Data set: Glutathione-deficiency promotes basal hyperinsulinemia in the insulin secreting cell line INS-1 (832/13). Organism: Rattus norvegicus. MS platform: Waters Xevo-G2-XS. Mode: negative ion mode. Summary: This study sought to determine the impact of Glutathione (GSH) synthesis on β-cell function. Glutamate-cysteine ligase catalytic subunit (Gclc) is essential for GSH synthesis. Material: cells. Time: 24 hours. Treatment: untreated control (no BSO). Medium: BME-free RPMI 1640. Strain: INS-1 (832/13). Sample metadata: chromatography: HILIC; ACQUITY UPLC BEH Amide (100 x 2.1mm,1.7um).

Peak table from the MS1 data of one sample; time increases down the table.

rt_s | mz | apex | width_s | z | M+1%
400 | 248.970 | 9.6e3 | 4 | - | -
400 | 78.957 | 9.1e3 | 4 | - | -
401 | 493.122 | 1.3e4 | 3 | 1 | 23
401 | 260.076 | 6.4e3 | 5 | 1 | 17
401 | 218.067 | 6.7e4 | 4 | 1 | 8
401 | 200.056 | 4.1e4 | 4 | - | -
401 | 128.034 | 3.1e4 | 5 | - | -
401 | 308.417 | 2.3e4 | 3 | - | -
401 | 492.193 | 7.2e3 | 4 | - | -
401 | 168.027 | 5.9e3 | 5 | - | -
402 | 391.136 | 2.9e4 | 3 | 1 | 17
402 | 102.055 | 6.7e3 | 5 | - | -
402 | 532.188 | 2.7e4 | 3 | 1 | 23
402 | 246.097 | 7.6e3 | 4 | - | -
403 | 233.078 | 2.5e4 | 2 | 1 | 9
403 | 565.091 | 1.2e4 | 5 | 1 | 26
403 | 472.737 | 5.8e3 | 3 | 2 | 56
403 | 879.388 | 2.8e4 | 2 | 2 | 94
403 | 272.086 | 2.9e4 | 3 | 1 | 12
403 | 428.214 | 1.7e4 | 4 | 1 | 19
403 | 225.107 | 1.1e4 | 3 | - | -
403 | 250.942 | 9.5e3 | 5 | - | -
403 | 377.157 | 5.8e3 | 2 | - | -
404 | 1144.236 | 8.7e4 | 4 | 3 | 235
404 | 246.936 | 8.7e3 | 3 | - | -
404 | 421.157 | 2.4e4 | 3 | 1 | 15
404 | 386.033 | 2.3e4 | 2 | 1 | 13
404 | 439.155 | 2.2e4 | 3 | - | -
404 | 423.275 | 6.7e3 | 4 | - | -
404 | 422.272 | 6.0e3 | 4 | - | -
405 | 243.099 | 7.9e3 | 2 | - | -
405 | 405.149 | 2.8e4 | 2 | 1 | 19
406 | 237.090 | 5.4e4 | 17 | - | -
406 | 280.105 | 2.0e4 | 6 | - | -
406 | 396.113 | 1.4e4 | 3 | 1 | 17
406 | 321.129 | 7.4e3 | 5 | - | -
406 | 483.183 | 6.3e3 | 3 | 1 | 28
406 | 130.086 | 5.8e3 | 16 | - | -
406 | 248.973 | 9.6e3 | 3 | - | -
407 | 232.922 | 6.8e3 | 5 | 1 | 19
407 | 508.141 | 6.0e3 | 3 | 1 | 35
407 | 544.187 | 6.2e3 | 3 | - | -
407 | 304.114 | 4.8e4 | 3 | - | -
407 | 185.055 | 9.6e3 | 3 | - | -
408 | 398.127 | 2.6e4 | 5 | 1 | 16
408 | 286.141 | 6.1e3 | 3 | - | -
408 | 238.869 | 1.1e4 | 5 | - | -
408 | 237.870 | 1.0e4 | 5 | - | -
408 | 162.892 | 6.8e3 | 5 | - | -
408 | 239.870 | 6.6e3 | 5 | - | -
408 | 242.873 | 6.2e3 | 5 | - | -
408 | 240.870 | 1.7e4 | 5 | - | -
409 | 175.034 | 2.5e4 | 2 | - | -
409 | 234.870 | 7.9e3 | 4 | - | -
409 | 203.065 | 8.4e3 | 3 | - | -
409 | 522.204 | 6.1e3 | 5 | 1 | 41
410 | 391.136 | 1.3e4 | 3 | 1 | 20
410 | 248.970 | 9.5e3 | 6 | - | -
410 | 76.968 | 5.8e3 | 24 | - | -
410 | 391.132 | 1.2e4 | 3 | 1 | 21
410 | 335.147 | 5.1e4 | 3 | 1 | 13
410 | 366.122 | 1.8e4 | 3 | 1 | 15
410 | 255.232 | 7.8e3 | 34 | - | -
411 | 477.185 | 1.2e4 | 3 | - | -
411 | 534.097 | 1.0e4 | 3 | - | -
411 | 421.075 | 2.8e4 | 4 | 1 | 14
411 | 436.229 | 1.4e4 | 3 | 1 | 21
411 | 219.063 | 8.6e3 | 4 | 1 | 20
412 | 420.161 | 6.3e3 | 3 | - | -
412 | 558.065 | 2.8e4 | 2 | 1 | 15
412 | 633.320 | 9.9e3 | 3 | 1 | 30
412 | 204.051 | 2.0e4 | 4 | 1 | 9
413 | 412.032 | 8.6e4 | 2 | 1 | 10
413 | 306.082 | 3.9e4 | 7 | - | -
413 | 203.065 | 1.8e4 | 2 | - | -
413 | 186.039 | 1.1e4 | 8 | - | -
413 | 424.032 | 7.9e3 | 3 | - | -
413 | 478.182 | 7.9e3 | 4 | 1 | 22
413 | 406.019 | 6.6e3 | 3 | 1 | 22
413 | 428.058 | 6.9e3 | 3 | - | -
413 | 471.102 | 6.2e3 | 3 | 1 | 23
414 | 508.145 | 1.2e4 | 3 | 1 | 24
414 | 343.090 | 9.6e3 | 3 | 1 | 13
414 | 448.166 | 7.5e3 | 3 | - | -
414 | 601.277 | 6.6e3 | 3 | 2 | 65
414 | 693.296 | 2.9e4 | 3 | 1 | 28
414 | 477.190 | 2.4e4 | 3 | - | -
414 | 469.164 | 2.0e4 | 3 | 1 | 19
414 | 560.257 | 1.2e4 | 3 | 1 | 26
414 | 919.365 | 6.0e3 | 3 | 2 | 108
414 | 280.105 | 2.5e4 | 6 | - | -
414 | 458.225 | 7.4e3 | 3 | 1 | 32
414 | 190.071 | 7.0e3 | 16 | - | -
415 | 398.120 | 7.7e3 | 4 | 1 | 24
415 | 489.147 | 9.2e3 | 3 | 1 | 18
415 | 864.418 | 7.8e3 | 3 | 2 | 83
415 | 442.152 | 6.6e3 | 13 | 1 | 33
415 | 154.946 | 2.3e4 | 14 | - | -
415 | 229.082 | 1.0e4 | 3 | - | -
416 | 246.071 | 1.3e4 | 4 | - | -
416 | 391.146 | 1.2e4 | 3 | 1 | 17
416 | 172.957 | 4.3e4 | 14 | - | -
416 | 232.925 | 1.0e4 | 5 | - | -
416 | 248.973 | 9.9e3 | 7 | - | -
416 | 429.057 | 8.5e3 | 3 | - | -
416 | 462.177 | 3.2e4 | 2 | - | -
416 | 196.993 | 1.5e4 | 14 | - | -
416 | 171.006 | 1.6e4 | 3 | 1 | 5
416 | 94.979 | 1.4e4 | 24 | - | -
417 | 239.014 | 9.2e3 | 2 | - | -
418 | 219.563 | 9.0e4 | 3 | - | -
418 | 440.345 | 7.9e4 | 2 | 1 | 13
418 | 334.125 | 1.5e4 | 2 | - | -
418 | 197.567 | 1.0e4 | 3 | - | -
418 | 493.028 | 4.5e4 | 2 | - | -
418 | 477.189 | 3.4e4 | 1 | - | -
418 | 440.514 | 2.6e4 | 2 | - | -
418 | 396.141 | 2.5e4 | 2 | 1 | 24
418 | 335.110 | 1.6e4 | 1 | - | -
418 | 480.129 | 1.3e4 | 1 | - | -
418 | 325.183 | 1.2e4 | 16 | 1 | 18
418 | 526.169 | 6.9e3 | 2 | - | -
418 | 476.189 | 6.7e3 | 2 | - | -
418 | 302.068 | 5.9e3 | 2 | - | -
418 | 492.024 | 8.0e4 | 2 | - | -
418 | 291.084 | 5.2e4 | 2 | - | -
418 | 539.102 | 2.2e4 | 1 | - | -
418 | 387.047 | 1.7e4 | 1 | - | -
418 | 570.001 | 9.7e3 | 2 | - | -
418 | 435.123 | 9.7e3 | 2 | - | -
418 | 318.046 | 8.6e3 | 2 | - | -
418 | 571.005 | 6.4e3 | 2 | - | -
419 | 252.914 | 2.6e4 | 3 | - | -
419 | 562.036 | 7.6e3 | 5 | - | -
419 | 538.095 | 2.9e4 | 2 | - | -
419 | 156.925 | 2.2e4 | 3 | 1 | 6
419 | 236.882 | 3.2e4 | 3 | - | -
420 | 344.006 | 1.7e4 | 4 | 1 | 12
420 | 79.956 | 7.0e4 | 3 | - | -
420 | 760.069 | 6.7e4 | 2 | 1 | 21
420 | 216.907 | 3.6e4 | 3 | - | -
420 | 660.002 | 2.4e4 | 3 | - | -
420 | 97.612 | 2.3e4 | 3 | - | -
420 | 880.019 | 1.9e4 | 3 | 1 | 27
420 | 176.918 | 1.7e4 | 3 | - | -
420 | 558.302 | 1.4e4 | 2 | - | -
420 | 97.959 | 1.4e4 | 3 | - | -
420 | 408.011 | 1.0e4 | 3 | 1 | 13
420 | 1081.112 | 9.3e3 | 2 | 1 | 36
420 | 782.052 | 9.1e3 | 3 | 1 | 32
420 | 290.957 | 6.1e3 | 2 | - | -
420 | 540.590 | 6.0e3 | 2 | - | -
420 | 540.287 | 6.9e4 | 3 | 1 | 4
420 | 540.477 | 1.6e4 | 2 | 1 | 14
421 | 662.092 | 4.4e4 | 3 | 1 | 65
421 | 168.042 | 8.0e3 | 6 | 1 | 8
421 | 281.058 | 1.4e4 | 3 | - | -
422 | 726.024 | 5.2e4 | 3 | 1 | 18
422 | 303.033 | 5.5e4 | 3 | 2 | 26
422 | 494.046 | 4.5e4 | 3 | 1 | 13
422 | 482.955 | 3.7e4 | 3 | 1 | 10
422 | 485.106 | 2.0e4 | 2 | 1 | 19
422 | 727.993 | 1.0e4 | 3 | 1 | 22
422 | 666.041 | 7.1e3 | 4 | - | -
422 | 111.018 | 6.9e3 | 3 | - | -
422 | 806.998 | 6.3e4 | 2 | 1 | 19
422 | 1010.080 | 2.6e4 | 3 | 1 | 27
422 | 611.037 | 1.3e4 | 3 | - | -
422 | 405.152 | 7.1e3 | 3 | 1 | 22
423 | 384.985 | 4.1e4 | 3 | - | -
423 | 607.957 | 4.1e4 | 3 | - | -
423 | 607.337 | 3.7e4 | 3 | - | -
423 | 202.071 | 2.7e4 | 3 | 1 | 11
423 | 635.064 | 1.4e4 | 5 | 1 | 21
423 | 704.043 | 8.4e3 | 2 | 1 | 21
423 | 748.008 | 7.7e3 | 3 | 1 | 22
423 | 609.191 | 5.8e3 | 2 | - | -
423 | 362.003 | 5.8e3 | 3 | - | -
423 | 606.761 | 4.3e4 | 3 | - | -
423 | 403.198 | 4.3e4 | 2 | 1 | 4
423 | 809.155 | 3.2e4 | 2 | 1 | 23
423 | 610.869 | 2.0e4 | 3 | - | -
423 | 403.362 | 1.1e4 | 2 | - | -
423 | 300.354 | 1.0e4 | 2 | - | -
423 | 617.052 | 9.3e3 | 3 | 1 | 37
423 | 710.047 | 1.2e4 | 4 | 1 | 25
424 | 333.058 | 3.6e4 | 4 | 1 | 9
424 | 954.059 | 1.7e4 | 2 | 1 | 36
424 | 464.951 | 1.6e4 | 2 | - | -
424 | 642.892 | 1.3e4 | 2 | - | -
424 | 441.970 | 1.1e4 | 2 | 1 | 35
424 | 952.089 | 6.8e3 | 2 | 1 | 33
424 | 239.173 | 3.8e4 | 2 | - | -
424 | 158.924 | 2.3e4 | 2 | - | -
424 | 260.872 | 2.0e4 | 3 | - | -
424 | 240.895 | 1.9e4 | 2 | - | -
424 | 837.398 | 1.4e4 | 3 | 2 | 94
424 | 298.858 | 7.6e3 | 2 | - | -
424 | 449.132 | 6.9e3 | 3 | 1 | 18
424 | 316.868 | 6.1e3 | 2 | - | -
